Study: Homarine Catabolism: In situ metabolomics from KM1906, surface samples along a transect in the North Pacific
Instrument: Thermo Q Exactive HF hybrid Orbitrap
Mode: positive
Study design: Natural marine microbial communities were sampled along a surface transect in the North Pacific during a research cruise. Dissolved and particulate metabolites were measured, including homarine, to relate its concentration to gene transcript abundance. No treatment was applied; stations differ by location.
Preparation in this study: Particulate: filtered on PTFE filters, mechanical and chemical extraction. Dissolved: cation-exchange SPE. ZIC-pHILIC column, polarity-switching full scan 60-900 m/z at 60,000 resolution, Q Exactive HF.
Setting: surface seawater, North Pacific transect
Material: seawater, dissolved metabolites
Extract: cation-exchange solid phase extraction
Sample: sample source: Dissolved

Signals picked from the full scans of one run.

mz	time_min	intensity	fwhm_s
264.123	7.90	1.6e4	27
125.108	7.92	4.8e4	95
120.056	7.92	2.2e4	25
137.130	7.92	1.7e4	17
157.170	7.92	1.7e4	20
235.081	7.93	6.1e4	140
142.080	7.93	5.0e4	8
160.097	7.93	1.7e4	36
151.097	7.93	1.7e4	16
142.004	7.93	1.7e4	9
92.132	7.93	1.6e4	20
425.267	7.95	1.5e4	25
304.249	7.96	1.6e4	16
155.107	7.96	1.5e4	23
340.042	7.99	1.8e4	31
166.065	7.99	1.8e4	15
191.139	8.01	3.2e4	19
137.028	8.01	1.9e4	23
126.128	8.01	1.8e4	14
98.091	8.01	1.8e4	9
128.107	8.01	1.5e4	20
244.264	8.01	1.5e4	30
124.041	8.01	1.5e4	26
397.916	8.01	1.5e4	26
343.154	8.03	2.1e4	20
135.056	8.03	1.8e4	22
362.024	8.03	1.7e4	35
141.066	8.03	1.5e4	6
111.045	8.06	6.3e4	22
520.356	8.06	1.6e4	20
136.112	8.06	1.5e4	10
155.118	8.07	1.7e4	24
99.092	8.07	1.5e4	9
279.903	8.09	2.0e4	44
126.075	8.09	1.7e4	14
416.848	8.09	1.6e4	39
366.374	8.09	1.6e4	21
101.080	8.09	1.5e4	30
148.087	8.09	1.5e4	13
284.295	8.09	1.5e4	28
